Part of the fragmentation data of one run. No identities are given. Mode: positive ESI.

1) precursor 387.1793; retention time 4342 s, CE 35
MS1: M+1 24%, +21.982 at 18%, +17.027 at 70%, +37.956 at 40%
> 50 %: [263.094; 281.118]
15–50 %: [119.026; 127.040; 145.013; 233.077; 265.236; 369.403]
4–15 %: [136.930; 245.063; 326.216]
≤ 4 %: [223.131]

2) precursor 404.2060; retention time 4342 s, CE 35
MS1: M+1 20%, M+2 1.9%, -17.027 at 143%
> 50 %: [386.417; 387.206]
4–15 %: [211.080; 274.264; 368.358; 369.350; 375.357; 385.319]
≤ 4 %: [234.156; 357.319; 358.347]

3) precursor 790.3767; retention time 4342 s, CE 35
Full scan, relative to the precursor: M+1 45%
> 50 %: [758.785; 771.811; 772.685]
15–50 %: [282.271; 431.466; 490.567; 660.579; 661.428; 681.852; 687.933; 697.546; 700.888; 712.142; 715.528; 744.193; 746.378; 750.802]
4–15 %: [323.995]

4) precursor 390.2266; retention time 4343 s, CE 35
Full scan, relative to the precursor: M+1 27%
> 50 %: [160.007]
4–15 %: [113.976; 141.953; 159.034; 184.041; 372.301]

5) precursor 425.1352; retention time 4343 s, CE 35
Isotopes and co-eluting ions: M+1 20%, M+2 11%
> 50 %: [407.454]
15–50 %: [325.286; 365.314; 381.307; 406.256; 416.058]
4–15 %: [174.088; 263.301; 264.198; 295.236; 336.254; 348.362; 363.978; 374.651; 379.352; 392.274; 397.388; 408.240]

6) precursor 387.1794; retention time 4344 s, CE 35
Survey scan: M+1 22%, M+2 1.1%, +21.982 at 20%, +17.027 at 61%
> 50 %: [263.088; 281.084]
15–50 %: [119.031; 127.047; 233.138; 265.148]
4–15 %: [137.120; 145.078; 203.087; 214.805; 245.028; 369.218]
≤ 4 %: [223.199]

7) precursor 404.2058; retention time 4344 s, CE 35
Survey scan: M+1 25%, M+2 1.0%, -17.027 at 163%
> 50 %: [387.263]
15–50 %: [386.438]
4–15 %: [211.129; 234.163; 274.182; 357.308; 368.251; 375.280; 385.440]
≤ 4 %: [369.370]

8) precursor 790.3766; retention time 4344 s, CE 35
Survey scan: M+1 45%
> 50 %: [744.294; 759.418; 771.361; 772.699]
15–50 %: [367.288; 457.240; 615.288; 634.757; 660.592; 676.965; 698.419; 729.411; 749.182; 753.692; 754.618; 760.158; 774.037; 781.536]

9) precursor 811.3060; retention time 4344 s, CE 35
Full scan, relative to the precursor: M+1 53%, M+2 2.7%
> 50 %: [647.784; 765.399; 766.960; 775.433; 778.545; 779.667]
15–50 %: [492.540; 503.044; 533.921; 553.487; 569.470; 619.317; 653.492; 675.640; 739.782; 773.433; 792.561; 793.268]

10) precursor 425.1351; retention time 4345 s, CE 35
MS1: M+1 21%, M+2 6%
> 50 %: [381.305; 406.267; 407.293]
15–50 %: [251.103; 337.343; 341.260; 355.083; 364.314; 367.234; 379.235; 380.131; 389.745; 392.244; 416.473]
4–15 %: [325.342; 333.299; 352.189; 359.354]

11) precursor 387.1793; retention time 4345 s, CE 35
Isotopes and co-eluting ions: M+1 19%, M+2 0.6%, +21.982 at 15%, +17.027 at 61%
> 50 %: [126.969; 262.990; 281.196]
15–50 %: [119.016; 145.006; 233.038; 245.069; 265.104; 369.137]
4–15 %: [137.095; 202.963; 223.150]

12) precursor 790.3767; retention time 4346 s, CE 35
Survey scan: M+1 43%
> 50 %: [771.407; 772.549]
15–50 %: [342.390; 358.333; 399.236; 462.869; 476.336; 497.324; 521.631; 545.262; 548.187; 600.067; 670.052; 688.918; 731.770; 736.820; 746.495; 762.477]

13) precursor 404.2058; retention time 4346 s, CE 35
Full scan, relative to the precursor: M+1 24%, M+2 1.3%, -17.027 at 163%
> 50 %: [387.188]
15–50 %: [386.471]
4–15 %: [211.082; 274.263; 368.338; 375.292; 385.446]
≤ 4 %: [369.279]

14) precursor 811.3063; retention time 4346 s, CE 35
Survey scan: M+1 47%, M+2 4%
> 50 %: [778.463; 792.603]
15–50 %: [425.419; 426.320; 492.066; 534.560; 540.596; 549.481; 553.290; 624.435; 693.864; 737.032; 748.379; 764.028; 767.157; 793.449; 796.101; 797.368]

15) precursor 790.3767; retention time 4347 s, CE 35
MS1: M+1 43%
> 50 %: [773.583]
15–50 %: [388.325; 533.564; 591.306; 662.767; 664.362; 702.775; 721.742; 747.523; 772.542; 774.270]
4–15 %: [326.272; 353.396; 561.664; 660.619; 717.192; 756.176; 775.157]

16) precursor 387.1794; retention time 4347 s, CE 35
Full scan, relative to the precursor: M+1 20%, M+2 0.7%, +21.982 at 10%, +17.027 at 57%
> 50 %: [263.046; 281.150]
15–50 %: [119.041; 127.038; 233.014; 245.075; 265.232; 369.248]
4–15 %: [137.056; 145.038]
≤ 4 %: [157.064; 172.861; 203.141; 223.119]

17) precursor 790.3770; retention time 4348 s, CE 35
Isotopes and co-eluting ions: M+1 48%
> 50 %: [771.483; 772.375]
15–50 %: [335.374; 451.506; 491.483; 530.719; 531.876; 542.176; 643.198; 668.142; 671.496; 727.565; 729.615; 745.820; 746.804; 753.057; 754.468; 773.418]

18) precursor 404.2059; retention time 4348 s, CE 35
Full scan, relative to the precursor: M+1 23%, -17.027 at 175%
> 50 %: [387.168]
15–50 %: [386.424]
4–15 %: [211.102; 274.150; 375.347]
≤ 4 %: [369.333; 385.248]

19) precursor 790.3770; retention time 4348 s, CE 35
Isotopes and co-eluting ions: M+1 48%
> 50 %: [533.511; 773.482]
15–50 %: [465.219; 515.403; 584.493; 591.428; 661.398; 662.387; 728.854; 746.311; 772.599; 774.591]
4–15 %: [392.190; 486.441; 670.858; 696.660; 745.414; 747.948]

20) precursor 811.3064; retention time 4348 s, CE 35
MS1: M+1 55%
> 50 %: [534.594; 778.666; 793.253]
15–50 %: [308.188; 425.191; 426.367; 511.299; 533.243; 535.379; 552.254; 598.508; 621.879; 638.474; 665.633; 681.517; 753.809; 765.039; 792.492]

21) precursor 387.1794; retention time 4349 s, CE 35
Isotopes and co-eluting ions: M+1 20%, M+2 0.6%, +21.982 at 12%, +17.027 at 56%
> 50 %: [263.121; 281.046]
15–50 %: [119.040; 126.996; 265.225]
4–15 %: [137.039; 144.956; 203.161; 232.967; 245.067; 369.259]
≤ 4 %: [223.133]

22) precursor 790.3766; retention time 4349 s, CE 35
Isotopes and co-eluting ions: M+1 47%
> 50 %: [675.485; 732.216; 739.615; 767.012; 771.561; 772.662]
15–50 %: [334.041; 426.436; 431.316; 583.306; 591.711; 615.968; 619.743; 623.905; 666.981; 718.505; 754.637; 775.331]

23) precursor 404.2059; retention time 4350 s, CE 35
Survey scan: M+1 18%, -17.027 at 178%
> 50 %: [387.071]
≤ 4 %: [211.025; 274.251]

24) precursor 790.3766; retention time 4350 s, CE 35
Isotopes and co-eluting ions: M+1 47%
> 50 %: [533.605; 675.575; 772.969]
15–50 %: [307.339; 397.211; 411.279; 520.089; 549.404; 568.417; 615.408; 661.282; 663.575; 671.718; 729.443; 731.521; 742.737; 755.333; 773.914]

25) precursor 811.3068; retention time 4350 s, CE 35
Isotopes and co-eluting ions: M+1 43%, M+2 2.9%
> 50 %: [534.465; 778.622; 792.375; 793.008]
15–50 %: [439.293; 513.285; 535.762; 552.393; 565.421; 569.438; 609.359; 691.047; 701.656; 741.413; 756.253; 767.458; 779.608; 793.609]

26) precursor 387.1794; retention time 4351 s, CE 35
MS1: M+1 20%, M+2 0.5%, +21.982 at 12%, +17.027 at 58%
> 50 %: [263.019; 281.037]
15–50 %: [119.067; 126.970; 233.003; 245.045; 265.201]
4–15 %: [137.054; 144.920; 203.130; 369.221]
≤ 4 %: [185.116]

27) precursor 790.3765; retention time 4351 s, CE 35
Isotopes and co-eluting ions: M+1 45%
> 50 %: [771.549; 772.310]
15–50 %: [515.378; 548.685; 591.351; 635.236; 666.755; 690.337; 700.547; 742.477; 759.624; 762.258; 773.750; 776.196]
4–15 %: [269.203; 494.712; 500.271; 689.443]

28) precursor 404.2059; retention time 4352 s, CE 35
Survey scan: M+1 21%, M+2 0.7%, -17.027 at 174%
> 50 %: [387.196]
≤ 4 %: [211.137; 375.245]

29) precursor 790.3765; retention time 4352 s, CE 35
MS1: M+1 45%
> 50 %: [533.546; 616.502; 773.076; 773.676]
15–50 %: [271.000; 296.262; 327.274; 390.737; 405.329; 452.332; 490.262; 496.270; 561.398; 622.813; 640.923; 681.418; 691.256; 701.144]

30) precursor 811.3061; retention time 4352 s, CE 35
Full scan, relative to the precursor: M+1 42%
> 50 %: [455.718; 533.345; 534.518; 775.372; 779.716; 792.556; 793.775]
15–50 %: [424.465; 426.463; 507.397; 535.552; 551.652; 552.695; 664.540; 765.353; 775.986; 778.512; 802.403]

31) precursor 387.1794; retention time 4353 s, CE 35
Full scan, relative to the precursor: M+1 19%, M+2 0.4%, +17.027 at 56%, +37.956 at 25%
> 50 %: [263.064; 281.137]
15–50 %: [119.049; 127.028; 245.107; 265.196; 369.176]
4–15 %: [137.012; 145.066; 203.118; 214.750; 223.266; 233.000]

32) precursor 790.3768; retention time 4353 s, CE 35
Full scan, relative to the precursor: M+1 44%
> 50 %: [663.690; 771.625; 780.639]
15–50 %: [540.693; 550.605; 565.523; 592.694; 604.684; 611.527; 644.650; 659.647; 669.890; 682.784; 720.115; 758.118; 772.603; 775.411; 776.281]

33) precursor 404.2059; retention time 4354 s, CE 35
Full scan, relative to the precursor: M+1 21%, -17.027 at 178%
> 50 %: [387.186]
≤ 4 %: [211.047; 274.205; 385.384]

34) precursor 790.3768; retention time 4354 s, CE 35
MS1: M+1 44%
> 50 %: [773.622]
15–50 %: [533.516; 599.051; 599.875; 633.824; 702.204; 720.104; 730.752; 745.452; 755.425; 781.645]
4–15 %: [317.329; 318.076; 427.251; 549.633; 586.548; 661.274; 774.604]

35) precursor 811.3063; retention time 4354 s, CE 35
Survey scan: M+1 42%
> 50 %: [778.500; 792.736]
15–50 %: [425.406; 426.462; 439.379; 455.534; 534.487; 549.481; 552.270; 553.458; 663.629; 681.963; 739.167; 762.286; 775.303; 779.346; 793.555]
4–15 %: [424.266]

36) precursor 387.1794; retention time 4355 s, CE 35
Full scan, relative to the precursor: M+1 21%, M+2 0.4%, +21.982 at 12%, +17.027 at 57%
> 50 %: [263.103; 281.092]
15–50 %: [118.997; 127.037; 233.054; 245.120; 265.075]
4–15 %: [137.032; 144.980; 203.240; 369.290]

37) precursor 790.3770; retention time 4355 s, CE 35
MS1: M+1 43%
> 50 %: [580.420; 729.771; 771.962; 772.759]
15–50 %: [338.067; 345.307; 427.174; 459.218; 543.507; 610.236; 660.524; 706.884; 726.721; 746.220; 746.869; 756.217; 758.534; 767.446]

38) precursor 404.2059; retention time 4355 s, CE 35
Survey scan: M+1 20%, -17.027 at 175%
> 50 %: [387.164]

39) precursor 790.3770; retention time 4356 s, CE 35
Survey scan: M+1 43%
> 50 %: [773.377]
15–50 %: [533.438; 662.620; 730.654; 759.659; 774.398]
4–15 %: [349.144; 449.242; 518.362; 570.604; 573.587; 598.660; 644.445; 663.346; 716.641; 732.482; 733.468; 770.975]

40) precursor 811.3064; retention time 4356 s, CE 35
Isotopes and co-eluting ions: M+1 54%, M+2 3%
> 50 %: [775.579; 778.635; 792.544; 793.415]
15–50 %: [424.175; 425.321; 426.486; 576.398; 640.448; 664.385; 722.602; 765.604; 779.732; 789.387]
4–15 %: [408.959; 455.340; 724.008; 753.268]

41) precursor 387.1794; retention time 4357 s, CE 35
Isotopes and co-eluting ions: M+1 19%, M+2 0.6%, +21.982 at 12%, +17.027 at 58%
> 50 %: [127.026; 263.087; 281.172]
15–50 %: [119.032; 144.963; 233.098; 245.176; 265.212; 369.341]
4–15 %: [137.026; 157.132; 203.002; 214.778; 223.173]

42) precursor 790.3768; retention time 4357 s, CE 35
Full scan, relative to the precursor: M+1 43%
> 50 %: [571.710; 689.192; 702.035; 729.696; 771.814; 772.566]
15–50 %: [404.263; 553.189; 625.631; 639.604; 661.866; 728.584; 730.618; 736.432; 744.063; 745.680; 748.071; 753.909]

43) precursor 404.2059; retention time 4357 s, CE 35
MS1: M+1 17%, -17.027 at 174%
> 50 %: [387.079]

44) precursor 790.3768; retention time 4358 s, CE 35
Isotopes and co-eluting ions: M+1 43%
> 50 %: [533.266; 773.593]
15–50 %: [372.378; 387.450; 497.331; 519.445; 659.493; 663.627; 669.289; 759.451; 772.856; 774.595; 780.312]
4–15 %: [399.374; 543.230; 612.704; 746.705; 747.946]

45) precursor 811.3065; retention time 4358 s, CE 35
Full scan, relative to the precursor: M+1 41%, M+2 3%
> 50 %: [397.159; 579.265; 673.310; 768.656; 774.776; 775.783; 778.636; 793.447]
15–50 %: [320.344; 347.324; 489.599; 597.964; 608.589; 682.603; 688.391; 749.441; 754.556; 792.479]

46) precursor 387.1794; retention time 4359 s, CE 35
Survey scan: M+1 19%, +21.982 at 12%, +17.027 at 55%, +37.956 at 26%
> 50 %: [262.987; 281.185]
15–50 %: [118.974; 126.981; 144.961; 244.993; 265.178]
4–15 %: [137.097; 185.155; 203.033; 233.094; 369.263]

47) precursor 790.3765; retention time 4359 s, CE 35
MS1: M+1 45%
> 50 %: [726.535; 754.405; 772.518]
15–50 %: [483.487; 501.522; 520.027; 547.964; 609.743; 631.323; 643.285; 670.718; 673.033; 697.398; 707.887; 737.324; 746.776; 755.493; 771.670]

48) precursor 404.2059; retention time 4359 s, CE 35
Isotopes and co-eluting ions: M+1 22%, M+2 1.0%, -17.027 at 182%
> 50 %: [387.302]
4–15 %: [274.266; 385.443]
≤ 4 %: [375.325]

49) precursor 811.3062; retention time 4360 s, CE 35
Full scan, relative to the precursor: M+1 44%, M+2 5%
> 50 %: [425.341; 426.442; 552.577; 775.719; 778.496; 779.452; 792.609; 793.606]
15–50 %: [471.527; 481.734; 612.537; 664.920; 690.258; 700.690; 704.916; 717.422; 765.417; 787.688]

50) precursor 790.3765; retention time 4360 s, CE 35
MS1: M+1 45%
> 50 %: [773.557]
15–50 %: [301.131; 533.343; 619.431; 670.694; 697.344; 754.738; 758.521; 759.529; 764.930; 772.892; 774.599]
4–15 %: [405.794; 492.338; 564.693; 621.035; 662.441; 745.288]

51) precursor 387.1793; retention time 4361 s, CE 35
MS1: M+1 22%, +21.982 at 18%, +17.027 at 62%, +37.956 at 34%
> 50 %: [263.048; 281.025]
15–50 %: [119.030; 127.032; 233.132; 245.110; 265.193]
4–15 %: [136.991; 145.017; 203.232; 369.340]
≤ 4 %: [223.233; 368.432]

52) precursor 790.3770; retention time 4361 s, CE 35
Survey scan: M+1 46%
> 50 %: [400.440; 497.600; 528.233; 544.392; 579.640; 624.812; 641.148; 660.360; 707.986; 721.423; 728.288; 772.578; 773.620; 781.033]
15–50 %: [462.423; 612.444; 628.707; 710.526]

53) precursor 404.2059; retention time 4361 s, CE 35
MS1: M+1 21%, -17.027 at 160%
> 50 %: [387.171]
15–50 %: [386.461]
4–15 %: [385.434]
≤ 4 %: [274.342; 375.376]

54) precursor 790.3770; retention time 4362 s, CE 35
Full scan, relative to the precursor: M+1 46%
> 50 %: [773.554]
15–50 %: [533.521; 709.520; 772.923; 782.459]
4–15 %: [329.083; 418.302; 452.156; 473.311; 501.562; 504.399; 544.355; 557.216; 703.540; 716.630; 741.378; 755.746; 774.466]

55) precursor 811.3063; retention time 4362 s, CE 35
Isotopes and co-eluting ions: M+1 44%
> 50 %: [792.628]
15–50 %: [287.180; 391.312; 513.543; 520.907; 533.378; 534.497; 552.202; 654.990; 679.709; 748.705; 751.147; 775.400; 778.398; 779.326; 790.454; 793.541; 794.661]

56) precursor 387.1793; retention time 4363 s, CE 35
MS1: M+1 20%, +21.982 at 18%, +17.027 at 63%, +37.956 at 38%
> 50 %: [263.027; 281.162]
15–50 %: [119.049; 127.026; 233.083; 265.156; 369.266]
4–15 %: [136.974; 144.966; 203.049; 245.093]
≤ 4 %: [221.110; 223.228]

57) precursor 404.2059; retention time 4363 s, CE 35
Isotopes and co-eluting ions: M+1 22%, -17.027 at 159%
> 50 %: [386.704; 387.337]
4–15 %: [274.255; 375.358; 385.440]
≤ 4 %: [211.095; 369.296]

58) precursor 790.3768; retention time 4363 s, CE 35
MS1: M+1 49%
> 50 %: [563.485; 660.516; 772.299]
15–50 %: [449.372; 483.259; 503.704; 522.071; 583.438; 607.092; 614.674; 617.578; 643.423; 662.543; 707.259; 745.780; 761.761; 771.514; 773.722]

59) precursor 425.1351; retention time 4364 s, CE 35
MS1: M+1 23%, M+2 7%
> 50 %: [378.227; 406.293]
15–50 %: [225.112; 226.123; 379.360; 407.323]
4–15 %: [263.317; 278.101; 295.238; 300.201; 327.163; 361.302; 362.215; 364.389; 365.285; 388.308; 393.240; 416.414]

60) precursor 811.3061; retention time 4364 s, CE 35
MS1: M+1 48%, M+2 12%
> 50 %: [617.538; 767.614; 778.493; 779.859; 788.023; 792.553; 793.490]
15–50 %: [426.284; 456.494; 503.325; 533.437; 631.454; 639.422; 649.480; 656.396; 727.902; 762.956; 765.322]

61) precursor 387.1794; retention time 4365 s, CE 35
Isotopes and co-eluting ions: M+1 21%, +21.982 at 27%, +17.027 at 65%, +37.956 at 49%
> 50 %: [263.082; 281.137]
15–50 %: [119.014; 127.025; 233.033; 245.012; 265.210; 369.180]
4–15 %: [137.068; 145.045; 203.060]
≤ 4 %: [157.063; 172.871; 296.280; 340.367]

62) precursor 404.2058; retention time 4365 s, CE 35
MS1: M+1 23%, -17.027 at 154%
> 50 %: [387.162]
15–50 %: [386.443]
4–15 %: [274.287; 385.221]
≤ 4 %: [369.266]

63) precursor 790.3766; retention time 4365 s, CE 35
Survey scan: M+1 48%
> 50 %: [588.962; 611.493; 661.070; 714.799; 728.146; 751.547; 771.737; 772.435]
15–50 %: [427.271; 471.189; 481.463; 534.713; 693.187; 707.918; 731.138; 758.499; 762.054; 762.945]

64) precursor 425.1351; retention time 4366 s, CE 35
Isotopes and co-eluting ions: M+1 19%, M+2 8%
> 50 %: [378.404; 406.280; 407.414]
15–50 %: [226.143]
4–15 %: [148.170; 173.066; 225.135; 244.204; 259.238; 278.163; 281.184; 365.181; 367.254; 368.117; 377.314; 388.466; 389.327; 391.867]

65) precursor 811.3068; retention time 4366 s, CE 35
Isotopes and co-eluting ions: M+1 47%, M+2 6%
> 50 %: [778.666; 792.506; 793.370]
15–50 %: [302.151; 391.433; 456.371; 533.615; 627.174; 640.783; 656.522; 691.607; 748.542; 765.076; 775.370; 794.171]
4–15 %: [471.331; 693.924; 768.161]

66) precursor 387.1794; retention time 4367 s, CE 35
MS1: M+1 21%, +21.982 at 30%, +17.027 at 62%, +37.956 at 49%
> 50 %: [263.073; 281.165]
15–50 %: [119.007; 127.038; 233.075; 265.055; 369.258]
4–15 %: [137.151; 144.966; 203.070; 214.866; 245.054; 340.316; 368.376]
≤ 4 %: [223.131]

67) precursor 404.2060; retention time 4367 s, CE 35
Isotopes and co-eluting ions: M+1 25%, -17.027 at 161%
> 50 %: [387.185]
15–50 %: [386.450]
4–15 %: [274.306; 368.336; 375.283; 385.313]
≤ 4 %: [211.056; 358.227]

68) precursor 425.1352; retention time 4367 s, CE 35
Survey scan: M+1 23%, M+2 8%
> 50 %: [378.417; 406.327]
15–50 %: [379.305; 407.408; 416.040]
4–15 %: [226.230; 253.171; 262.945; 304.287; 309.182; 311.269; 351.292; 365.369; 367.279; 369.052; 380.679; 389.440; 392.339]

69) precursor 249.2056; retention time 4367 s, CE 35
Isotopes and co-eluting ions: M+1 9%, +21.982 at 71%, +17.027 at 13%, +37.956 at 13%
> 50 %: [172.980]
15–50 %: [114.956]
4–15 %: [101.041; 116.999; 231.087]
≤ 4 %: [175.146]

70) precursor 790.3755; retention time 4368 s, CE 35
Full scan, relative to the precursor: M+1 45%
> 50 %: [661.273; 771.761]
15–50 %: [339.139; 391.268; 403.372; 443.535; 503.385; 517.574; 522.607; 542.809; 627.993; 665.468; 694.233; 754.385; 757.484; 762.879; 770.067; 772.544]

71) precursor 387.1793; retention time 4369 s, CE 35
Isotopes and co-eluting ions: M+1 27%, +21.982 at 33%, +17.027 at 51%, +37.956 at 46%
> 50 %: [263.068; 281.160]
15–50 %: [119.043; 127.001; 265.182; 369.171]
4–15 %: [137.050; 144.939; 233.060; 245.048; 290.969; 296.370; 340.313; 341.388; 358.445; 368.350; 370.402]
≤ 4 %: [351.235]

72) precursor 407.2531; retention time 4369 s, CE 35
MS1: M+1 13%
> 50 %: [371.315; 389.229]
15–50 %: [372.298; 390.298]
4–15 %: [260.199; 278.290; 326.281; 354.393]
≤ 4 %: [261.198; 343.243]

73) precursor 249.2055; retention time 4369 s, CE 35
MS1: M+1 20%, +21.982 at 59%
> 50 %: [173.053]
15–50 %: [114.880]
4–15 %: [100.970; 116.953; 174.828; 231.011]

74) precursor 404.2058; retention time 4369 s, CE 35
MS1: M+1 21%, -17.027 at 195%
> 50 %: [386.473; 387.223]
4–15 %: [211.161; 225.102; 274.274; 341.390; 358.238; 359.416; 368.264; 375.315; 385.272]
≤ 4 %: [234.193; 340.307; 342.390; 357.205; 369.209; 376.395]

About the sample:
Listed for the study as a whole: Petroselinum crispum, blank sample
Mass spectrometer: LTQ-FT (Thermo Fisher Scientific)
This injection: treatment: cultivation shelf grown; organism: Petroselinum crispum; cultivar: Paramount; tissue: root
Project: LC-MS analysis of parsley
Repository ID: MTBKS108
